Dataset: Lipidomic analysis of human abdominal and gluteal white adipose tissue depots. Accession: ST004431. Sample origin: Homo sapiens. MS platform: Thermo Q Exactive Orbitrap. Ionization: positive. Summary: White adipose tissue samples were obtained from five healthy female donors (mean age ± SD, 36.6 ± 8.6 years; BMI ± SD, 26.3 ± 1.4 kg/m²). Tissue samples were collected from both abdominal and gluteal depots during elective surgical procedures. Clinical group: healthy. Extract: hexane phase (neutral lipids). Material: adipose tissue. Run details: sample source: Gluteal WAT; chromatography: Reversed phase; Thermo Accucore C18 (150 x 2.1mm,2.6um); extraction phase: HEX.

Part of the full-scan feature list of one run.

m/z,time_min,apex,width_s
314.2333,0.27,2.7e4,13
321.8867,0.36,3.2e4,30
316.2491,0.41,3.6e4,24
303.9396,0.41,3.4e4,30
548.3479,0.41,3.2e4,32
289.9262,0.41,3.1e4,19
741.6452,0.45,2.9e4,21
484.3458,0.50,4.1e4,19
392.2890,0.50,3.7e4,21
440.8719,0.50,3.3e4,16
808.7405,0.59,3.5e4,24
623.4548,0.63,5.1e4,16
520.3342,0.77,9.7e5,8
316.2126,0.77,9.6e5,11
430.9149,0.77,5.0e5,11
564.3606,0.77,4.4e5,8
362.9271,0.77,4.4e5,13
608.3872,0.77,2.9e5,13
652.4135,0.77,2.1e5,16
696.4398,0.77,1.4e5,11
261.1124,0.81,1.5e6,16
284.2074,0.81,1.2e6,8
273.1371,0.81,8.6e5,11
326.1981,0.81,2.6e5,8
492.8855,0.81,1.9e5,11
402.2350,0.81,1.8e5,13
284.1877,0.81,1.8e5,8
286.2020,0.81,9.0e4,13
402.2709,0.85,1.5e6,8
270.1918,0.85,1.3e6,11
342.2130,0.85,1.2e6,11
298.1868,0.85,1.1e6,11
268.1761,0.85,1.1e6,8
386.2394,0.85,1.0e6,11
446.2973,0.85,7.2e5,8
312.2024,0.85,7.2e5,8
273.1679,0.85,5.3e5,13
328.2337,0.85,5.1e5,11
341.2293,0.85,4.9e5,13
430.2660,0.85,3.9e5,11
298.2232,0.85,2.6e5,8
372.2601,0.85,2.5e5,11
300.2785,0.85,1.8e5,13
300.2541,0.85,1.7e5,16
268.2126,0.90,1.0e6,11
252.2177,0.90,7.9e5,8
255.1577,0.90,5.7e5,16
299.1110,0.90,5.1e5,8
309.2279,0.90,3.9e5,11
293.1967,0.90,1.7e5,19
267.1598,0.90,1.1e5,32
311.8693,0.94,9.0e4,208
330.1918,0.94,6.4e4,16
299.1849,0.99,2.6e5,16
451.2315,0.99,2.3e5,27
342.3010,0.99,1.4e5,11
260.2228,0.99,9.5e4,19
251.1649,0.99,8.8e4,38
344.2438,0.99,8.3e4,80
313.2011,0.99,6.3e4,27
316.2492,0.99,5.8e4,30
297.2067,0.99,5.7e4,91
300.2905,1.03,1.5e6,13
302.3061,1.03,1.1e6,8
304.3007,1.03,1.0e6,11
376.3068,1.03,7.7e5,11
318.2817,1.03,7.7e5,8
357.1479,1.03,7.2e5,11
371.1638,1.03,5.7e5,13
414.2861,1.03,5.1e5,8
816.5705,1.03,5.0e5,13
318.3010,1.03,4.7e5,8
341.1968,1.03,4.5e5,11
343.2962,1.03,4.5e5,8
460.2707,1.03,4.2e5,8
773.5475,1.03,4.2e5,16
311.1860,1.03,3.6e5,11
371.3277,1.03,3.5e5,8
415.2127,1.03,3.2e5,8
356.2440,1.03,3.1e5,11
354.2285,1.03,3.1e5,13
288.2541,1.03,2.7e5,11
267.1235,1.03,2.7e5,11
395.3654,1.03,2.6e5,11
271.1892,1.03,2.6e5,13
474.3078,1.03,2.4e5,13
343.1321,1.03,2.3e5,8
860.5967,1.03,2.2e5,59
295.1912,1.03,2.2e5,16
432.2392,1.03,2.2e5,8
265.1807,1.03,2.0e5,40
682.3654,1.03,2.0e5,13
329.2805,1.03,2.0e5,8
730.5240,1.03,2.0e5,16
385.1793,1.03,1.9e5,16
285.1339,1.03,1.8e5,11
460.2946,1.03,1.8e5,8
504.3214,1.03,1.7e5,8
328.2126,1.03,1.7e5,13
294.2646,1.03,1.6e5,8
332.2803,1.03,1.4e5,13
341.2696,1.03,1.4e5,13
548.3480,1.03,1.3e5,11
255.1962,1.03,1.3e5,21
491.1138,1.03,1.3e5,11
395.7906,1.03,1.2e5,16
386.2547,1.03,1.2e5,27
416.2681,1.03,1.1e5,11
370.2231,1.03,1.1e5,19
323.1858,1.03,9.1e4,27
469.3944,1.03,9.0e4,16
358.2235,1.03,8.7e4,21
592.3743,1.03,8.3e4,13
281.2118,1.03,8.3e4,179
279.1960,1.03,8.1e4,45
362.2545,1.03,7.8e4,27
505.8563,1.03,7.5e4,227
358.2598,1.03,7.1e4,24
360.2389,1.03,6.9e4,32
388.2703,1.03,6.3e4,13
668.5481,1.03,5.6e4,80
342.2646,1.03,5.6e4,48
432.3333,1.03,5.5e4,133
474.3439,1.03,5.4e4,112
346.2234,1.03,5.1e4,19
284.3320,1.07,1.0e6,19
375.3227,1.07,4.1e5,13
326.1970,1.07,3.6e5,13
330.3375,1.07,3.5e5,16
392.2654,1.07,2.1e5,16
298.3477,1.07,1.6e5,27
318.1920,1.07,1.1e5,13
429.1230,1.07,9.9e4,11
270.3164,1.07,9.5e4,11
906.8464,1.07,5.4e4,141
297.1702,1.12,9.2e4,21
298.2022,1.16,7.0e5,11
326.2334,1.16,2.1e5,19
338.2333,1.16,1.7e5,11
250.8046,1.16,8.6e4,11
372.2391,1.16,8.0e4,27
368.8232,1.16,7.6e4,147
274.2021,1.16,7.3e4,24
342.8088,1.16,3.8e4,11
254.1395,1.16,3.8e4,13
388.3066,1.16,3.1e4,13
310.2022,1.21,4.4e5,11
342.2284,1.21,2.8e5,11
293.1754,1.21,1.7e5,13
269.1755,1.21,1.2e5,27
284.8504,1.21,9.1e4,96
314.2333,1.21,8.0e4,24
302.1970,1.21,7.6e4,21
353.1950,1.21,6.6e4,11
722.5951,1.21,4.6e4,117
280.8386,1.21,4.4e4,24
351.2528,1.21,4.3e4,13
374.2549,1.21,3.9e4,16
257.1003,1.21,3.4e4,22
370.2596,1.25,1.0e5,13
307.2487,1.25,6.0e4,11
283.1912,1.30,4.6e5,14
290.2698,1.30,4.1e5,11
300.2177,1.30,1.7e5,16
268.8652,1.30,6.5e4,40
286.9493,1.30,5.7e4,123
353.8428,1.30,3.5e4,27
323.2225,1.34,3.3e5,16
325.2017,1.34,2.6e5,16
299.1763,1.34,1.0e5,11
385.8131,1.34,6.0e4,128
751.6302,1.34,3.9e4,16
348.2389,1.39,1.2e6,8
309.2068,1.39,5.0e5,13
356.2441,1.39,2.7e5,11
384.2754,1.39,1.2e5,19
652.4133,1.39,4.8e4,56
282.9057,1.43,7.5e4,109
408.8520,1.43,6.2e4,99
711.5982,1.43,4.6e4,30
319.2257,1.43,4.4e4,29
476.8396,1.43,4.4e4,56
286.8474,1.43,4.3e4,22
281.1755,1.48,4.0e5,13
337.2378,1.48,3.3e5,11
263.1651,1.48,7.0e4,51
598.5069,1.48,6.2e4,45
336.8526,1.48,6.0e4,61
340.8644,1.48,5.5e4,83
834.7562,1.48,5.2e4,80
419.2483,1.48,4.9e4,83
275.2011,1.48,4.8e4,107
894.8088,1.48,4.7e4,43
262.9265,1.48,4.7e4,27
266.1736,1.48,4.6e4,38
768.6366,1.48,4.6e4,16
782.6515,1.48,4.4e4,27
793.6767,1.48,4.1e4,19
448.3643,1.48,3.9e4,32
289.2743,1.48,3.8e4,32
297.8983,1.48,3.7e4,32
337.2016,1.52,3.2e5,11
339.2175,1.52,3.2e5,11
267.9183,1.52,7.6e4,139
431.8592,1.52,7.2e4,147
361.2001,1.52,7.0e4,13
284.9085,1.52,6.7e4,136
255.9448,1.52,6.7e4,75
608.3871,1.52,6.0e4,75
420.8253,1.52,5.1e4,77
819.7284,1.52,5.0e4,125
328.2574,1.52,4.7e4,27
863.7917,1.52,3.9e4,43
293.1756,1.57,9.7e5,11
338.2332,1.57,3.5e5,11
861.6000,1.57,6.6e4,171
267.2325,1.57,6.2e4,216
294.8679,1.57,4.4e4,59
780.6368,1.57,4.2e4,35
518.3707,1.57,4.1e4,43
413.2675,1.57,3.8e4,21
335.1261,1.61,1.5e6,8
351.1002,1.61,8.7e5,11
312.2541,1.61,6.0e5,13
289.1784,1.61,2.1e5,11
346.8811,1.61,9.6e4,504
329.2330,1.61,9.4e4,19
301.2493,1.61,6.8e4,13
352.8374,1.61,3.9e4,46
302.3061,1.66,2.4e5,11
269.2482,1.70,2.5e5,13
319.8804,1.70,4.8e4,64
294.8792,1.74,1.2e5,272
267.1727,1.79,9.7e5,11
337.2745,1.79,4.8e4,131
254.1393,1.79,4.0e4,37
880.8271,1.79,3.6e4,13
324.2177,1.83,1.4e6,11
317.1157,1.83,7.9e5,11
253.1442,1.83,1.1e5,16
532.3860,1.83,6.1e4,198
389.1128,1.83,4.8e4,32
602.9319,1.83,4.5e4,11
424.8377,1.83,3.9e4,19
844.7415,1.83,3.6e4,21
421.2338,1.88,4.1e5,11
444.3101,1.88,4.0e5,11
273.1856,1.88,1.1e5,13
536.8932,1.88,5.0e4,37
656.5830,1.88,4.8e4,133
779.6602,1.88,4.3e4,32
624.9453,1.88,4.1e4,21
323.9325,1.88,4.0e4,21
339.2536,1.88,3.3e4,19
294.2151,1.92,3.8e4,48
386.2907,1.97,7.3e4,11
416.2667,1.97,3.7e4,16
688.5232,2.01,9.7e4,16
444.3329,2.01,8.2e4,32
400.3067,2.01,6.9e4,21
732.5492,2.01,6.3e4,19
644.4960,2.05,1.8e5,16
362.8666,2.05,1.3e5,363
356.2789,2.05,5.9e4,77
766.5332,2.05,4.4e4,16
370.1294,2.05,4.0e4,16
288.2905,2.05,3.3e4,24
350.8933,2.10,1.4e5,136
722.5072,2.10,1.0e5,19
754.6207,2.10,3.8e4,19
372.0668,2.10,3.6e4,13
600.4696,2.14,3.1e5,16
678.4805,2.14,2.1e5,19
363.8713,2.14,6.3e4,189
880.8266,2.14,4.0e4,11
556.4433,2.19,5.2e5,19
634.4544,2.19,3.8e5,16
267.1599,2.19,1.0e5,35
379.8568,2.19,7.1e4,176
590.4280,2.23,8.4e5,16
512.4172,2.23,7.0e5,19
279.1961,2.23,8.2e4,27
774.5504,2.23,6.4e4,152
287.1492,2.23,4.8e4,80
552.4123,2.28,1.4e6,749
640.4648,2.28,1.2e6,563
425.2157,2.28,7.6e5,11
403.2337,2.28,7.6e5,11
448.2918,2.28,4.4e5,11
376.3068,2.28,2.7e5,288
421.3367,2.28,1.7e5,283
325.2379,2.28,6.4e4,190
402.3589,2.28,5.4e4,58
684.5774,2.28,4.8e4,83
260.1579,2.28,4.5e4,61
368.2203,2.28,4.0e4,24
747.5680,2.28,3.8e4,27
508.3860,2.32,1.3e6,720
468.3908,2.32,9.7e5,16
465.3630,2.32,3.1e5,509
418.8811,2.32,1.0e5,187
369.2645,2.32,8.0e4,101
838.7493,2.32,5.0e4,85
279.0941,2.32,4.8e4,40
381.2634,2.32,3.7e4,24
424.3642,2.36,1.2e6,16
287.2223,2.36,1.5e5,11
376.3253,2.36,5.1e4,74
430.8548,2.36,5.0e4,80
486.3800,2.41,2.0e5,19
447.8451,2.41,4.3e4,90
818.5767,2.41,3.6e4,35
380.3379,2.45,8.3e5,16
728.5177,2.45,6.9e5,563
363.3111,2.45,2.5e5,19
441.3220,2.45,2.2e5,16
305.9129,2.45,1.5e5,440
463.3042,2.45,1.0e5,11
295.8842,2.45,7.3e4,208
435.8713,2.45,4.9e4,77
711.5985,2.45,4.9e4,24
261.1121,2.45,4.8e4,64
397.2958,2.50,5.5e5,16
553.4157,2.50,4.4e5,523
336.3115,2.50,3.9e5,19
442.3537,2.50,2.9e5,16
340.2491,2.50,2.1e5,13
419.2777,2.50,1.4e5,13
368.2804,2.50,1.2e5,16
329.2804,2.50,1.2e5,19
271.1546,2.50,1.0e5,19
549.3815,2.50,4.6e4,104
596.4386,2.54,1.4e6,752
329.1730,2.54,3.6e5,11
307.1910,2.54,3.0e5,13
642.4719,2.54,9.6e4,461
686.4974,2.54,8.9e4,264
412.3796,2.54,4.8e4,11
287.2420,2.54,4.6e4,117
388.2624,2.59,1.4e6,8
398.3274,2.59,5.1e5,16
509.3894,2.59,3.9e5,552
375.2513,2.59,2.9e5,16
904.6228,2.59,6.7e4,168
608.3870,2.59,5.4e4,37
291.2322,2.59,4.5e4,27
305.2693,2.59,4.0e4,16
331.2249,2.63,1.6e5,19
326.2696,2.63,1.0e5,16
311.2952,2.68,3.0e5,13
356.3533,2.68,1.2e5,16
646.4557,2.68,5.5e4,56
504.3214,2.68,5.1e4,104
297.2067,2.68,4.2e4,21
740.6047,2.68,3.8e4,16
299.2225,2.72,1.2e5,19
450.3223,2.72,9.4e4,107
448.4161,2.72,7.8e4,13
342.3738,2.72,5.1e4,98
527.8697,2.72,4.6e4,53
517.3949,2.72,4.1e4,16
706.4550,2.76,9.1e4,11
684.5769,2.76,4.6e4,43
420.3331,2.85,7.2e5,539
251.0474,2.85,6.0e5,13
408.2311,2.85,3.4e5,13
428.3382,2.85,9.9e4,21
363.1727,2.85,9.1e4,13
491.1132,2.85,7.9e4,195
624.4427,2.85,7.7e4,88
460.2941,2.85,5.0e4,96
668.4694,2.85,4.9e4,37
863.7913,2.85,4.3e4,53
312.2258,2.85,4.2e4,16
754.6203,2.85,4.1e4,29
615.4875,2.90,1.1e5,155
602.4286,2.90,8.6e4,128
558.9052,2.90,8.1e4,102
384.3117,2.90,5.9e4,19
486.8689,2.90,5.7e4,109
793.7134,2.90,4.8e4,112
508.3697,2.90,4.0e4,21
479.2630,2.90,3.7e4,19
463.1320,2.94,1.7e5,24
371.1022,2.94,6.6e4,35
470.8536,2.94,6.3e4,136
402.2861,2.99,1.4e5,8
571.4621,2.99,1.4e5,157
544.3864,2.99,1.2e5,13
536.3903,2.99,1.2e5,102
480.1588,2.99,1.1e5,24
311.1862,2.99,9.1e4,11
386.2907,2.99,7.1e4,11
485.1141,2.99,6.2e4,19
528.4266,2.99,5.0e4,117
352.8983,2.99,4.4e4,19
604.4436,3.03,2.7e5,11
323.2224,3.03,1.8e5,13
530.3497,3.03,9.1e4,11
331.3408,3.03,4.6e4,37
